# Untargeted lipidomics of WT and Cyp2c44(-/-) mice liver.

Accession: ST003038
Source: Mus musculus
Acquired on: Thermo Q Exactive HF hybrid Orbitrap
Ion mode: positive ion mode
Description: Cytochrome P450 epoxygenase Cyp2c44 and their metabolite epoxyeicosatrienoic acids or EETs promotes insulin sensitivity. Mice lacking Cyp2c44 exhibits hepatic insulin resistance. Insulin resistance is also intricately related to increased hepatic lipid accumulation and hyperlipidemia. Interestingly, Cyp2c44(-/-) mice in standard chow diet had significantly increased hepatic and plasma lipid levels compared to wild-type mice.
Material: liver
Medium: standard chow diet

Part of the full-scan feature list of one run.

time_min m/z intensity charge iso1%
8.07 924.270 3.2e6 1 72
8.07 587.467 3.1e6 - -
8.07 840.589 2.7e6 1 49
8.07 883.534 2.6e6 1 41
8.07 880.585 2.4e6 - -
8.07 626.478 1.2e6 - -
8.07 626.536 1.2e6 - -
8.08 1524.003 1.0e7 1 100
8.08 1566.049 4.2e6 1 90
8.08 926.577 3.9e6 1 51
8.08 624.593 1.7e6 1 44
8.08 478.388 1.6e6 1 32
8.08 594.581 1.1e6 - -
8.08 848.543 1.0e6 - -
8.10 1542.050 8.2e6 1 101
8.10 1560.097 6.9e6 1 101
8.10 1584.097 6.8e6 1 90
8.10 784.569 2.3e6 - -
8.10 803.600 1.0e6 - -
8.11 834.528 9.8e6 1 49
8.11 574.483 3.8e6 1 39
8.11 590.479 3.4e6 1 38
8.11 573.451 3.2e6 1 46
8.11 812.545 2.7e6 - -
8.11 539.445 2.7e6 1 40
8.11 823.561 2.5e6 - -
8.11 283.205 2.4e6 1 24
8.11 650.536 1.9e6 - -
8.11 592.493 1.7e6 1 43
8.12 1568.063 4.4e6 1 92
8.12 742.538 3.2e6 1 58
8.12 1550.015 1.8e6 1 105
8.12 1597.013 1.5e6 - -
8.14 839.554 8.2e6 1 49
8.14 1594.080 7.5e6 1 94
8.14 201.638 6.5e6 2 12
8.14 790.575 5.4e6 1 46
8.14 201.644 5.1e6 2 13
8.14 201.889 3.4e6 - -
8.14 201.895 2.6e6 - -
8.14 1598.117 2.4e6 - -
8.14 865.574 2.3e6 - -
8.14 476.380 2.3e6 1 20
8.14 462.146 1.7e6 - -
8.14 828.556 1.4e6 - -
8.14 1573.103 1.4e6 - -
8.14 752.524 1.2e6 - -
8.15 826.595 7.7e6 1 51
8.15 852.610 5.4e6 1 50
8.15 1544.063 5.1e6 1 103
8.15 882.599 2.8e6 1 57
8.15 1548.093 2.2e6 1 111
8.15 764.559 1.8e6 1 59
8.15 678.511 1.6e6 - -
8.15 602.477 1.4e6 1 37
8.15 866.590 1.2e6 - -
8.17 1510.080 4.4e6 1 94
8.17 1486.083 3.9e6 1 86
8.17 756.175 1.4e6 1 55
8.19 429.372 4.6e6 1 30
8.19 781.490 2.6e6 - -
8.19 780.156 2.3e6 3 226
8.19 844.586 1.5e6 1 61
8.20 599.503 7.4e6 1 41
8.20 523.450 6.5e6 1 41
8.20 475.377 6.5e6 - -
8.20 859.535 5.3e6 1 55
8.20 1518.049 3.6e6 1 79
8.20 705.555 3.0e6 1 42
8.20 1543.053 1.4e6 - -
8.20 267.210 1.1e6 - -
8.22 858.600 6.4e6 1 50
8.22 1520.063 4.5e6 1 90
8.22 814.538 4.4e6 1 60
8.22 816.592 3.3e6 - -
8.22 625.521 3.1e6 1 43
8.22 760.567 2.0e6 - -
8.22 885.552 2.0e6 1 53
8.24 760.203 8.3e6 1 65
8.24 1550.111 4.6e6 1 89
8.24 333.206 3.6e6 1 24
8.24 654.510 2.5e6 - -
8.24 315.195 1.9e6 1 21
8.25 704.525 9.9e6 1 49
8.25 606.472 7.7e6 1 43
8.25 784.516 5.4e6 1 47
8.25 750.509 4.0e6 1 43
8.25 718.540 3.5e6 - -
8.25 821.587 2.9e6 - -
8.25 1574.111 2.7e6 1 95
8.25 776.523 2.2e6 - -
8.25 1524.095 1.6e6 - -
8.27 208.142 2.0e6 - -
8.27 208.148 1.4e6 2 23
8.27 208.393 1.1e6 - -
8.29 806.132 2.8e6 - -
8.30 806.685 4.1e6 - -
8.34 1544.065 8.3e6 1 89
8.34 201.644 8.2e6 2 38
8.34 1570.081 7.6e6 1 89
8.34 1550.112 7.3e6 1 84
8.34 201.889 5.9e6 2 39
8.34 1576.127 5.3e6 1 90
8.34 201.895 4.1e6 2 34
8.34 806.986 3.7e6 2 138
8.34 812.284 3.1e6 - -
8.34 1520.069 3.1e6 - -
8.36 714.507 5.1e6 1 48
8.36 902.576 4.8e6 1 53
8.36 780.554 4.3e6 - -
8.36 285.221 2.1e6 - -
8.36 604.495 1.6e6 - -
8.36 538.555 1.4e6 - -
8.36 269.226 1.3e6 - -
8.36 606.472 1.2e6 - -
8.37 719.572 6.5e6 1 45
8.37 766.576 3.9e6 1 41
8.37 878.576 2.3e6 1 55
8.37 823.595 1.7e6 - -
8.37 826.593 1.6e6 - -
8.37 800.578 1.3e6 - -
8.39 777.140 4.1e6 - -
8.39 788.058 3.9e6 - -
8.39 783.641 3.6e6 - -
8.39 789.072 1.9e6 - -
8.39 778.133 1.9e6 - -
8.40 788.014 3.6e6 - -
8.40 777.184 3.4e6 - -
8.40 789.027 1.8e6 - -
8.40 778.177 1.8e6 - -
8.40 391.026 1.2e6 - -
8.44 706.539 1.0e7 1 48
8.44 1572.096 1.0e7 1 97
8.44 536.164 5.6e6 1 47
8.44 1496.066 4.4e6 1 73
8.44 541.461 2.7e6 1 40
8.44 846.600 2.7e6 1 46
8.44 523.450 1.2e6 - -
8.45 1578.142 6.2e6 1 92
8.45 1528.032 4.3e6 1 106
8.45 1554.045 3.1e6 1 96
8.45 300.991 2.6e6 - -
8.45 818.606 2.5e6 1 61
8.49 1461.135 2.9e6 1 101
8.49 379.026 1.6e6 2 48
8.49 379.276 1.5e6 - -
8.49 738.646 1.4e6 1 46
8.49 1516.903 1.3e6 - -
8.50 836.546 3.1e6 1 55
8.50 753.390 1.8e6 - -
8.50 763.805 1.7e6 - -
8.52 759.655 3.1e6 - -
8.52 758.700 2.0e6 - -
8.52 759.468 1.2e6 - -
8.54 1423.073 4.2e6 1 111
8.54 337.273 1.3e6 - -
8.54 670.540 1.2e6 - -
8.56 792.590 9.0e6 1 57
8.56 1498.082 4.5e6 1 105
8.56 1530.044 4.3e6 1 89
8.56 1504.033 3.2e6 - -
8.56 1555.149 3.0e6 1 102
8.56 744.556 2.2e6 - -
8.56 1449.087 2.1e6 1 100
8.56 627.534 1.5e6 - -
8.57 766.575 7.9e6 1 47
8.57 1592.158 6.4e6 1 102
8.57 1506.046 5.7e6 1 82
8.57 1480.032 2.8e6 1 100
8.57 1530.144 2.0e6 1 97
8.57 769.549 1.7e6 - -
8.57 1536.099 1.5e6 1 86
8.57 1562.109 1.4e6 1 62
8.57 784.178 1.0e6 - -
8.58 1574.111 8.5e6 1 101
8.58 812.545 5.5e6 1 53
8.58 600.498 2.2e6 1 39
8.58 752.608 1.8e6 - -
8.60 720.554 7.2e6 1 40
8.60 1580.159 6.1e6 1 87
8.60 778.538 5.2e6 1 52
8.60 1587.204 3.8e6 - -
8.60 774.545 3.0e6 1 50
8.60 820.623 2.7e6 1 50
8.60 880.590 1.8e6 1 54
8.61 208.646 9.7e6 2 17
8.61 208.652 7.3e6 2 16
8.61 208.897 5.2e6 - -
8.61 708.557 3.8e6 1 51
8.61 208.903 3.6e6 - -
8.61 203.179 2.0e6 - -
8.63 632.525 9.8e6 1 42
8.63 1458.049 5.3e6 1 87
8.63 300.989 2.9e6 - -
8.63 267.210 2.1e6 - -
8.63 606.509 2.0e6 1 53
8.63 1501.102 2.0e6 1 74
8.63 369.351 1.8e6 - -
8.63 285.221 1.6e6 1 18
8.64 822.600 1.0e7 1 44
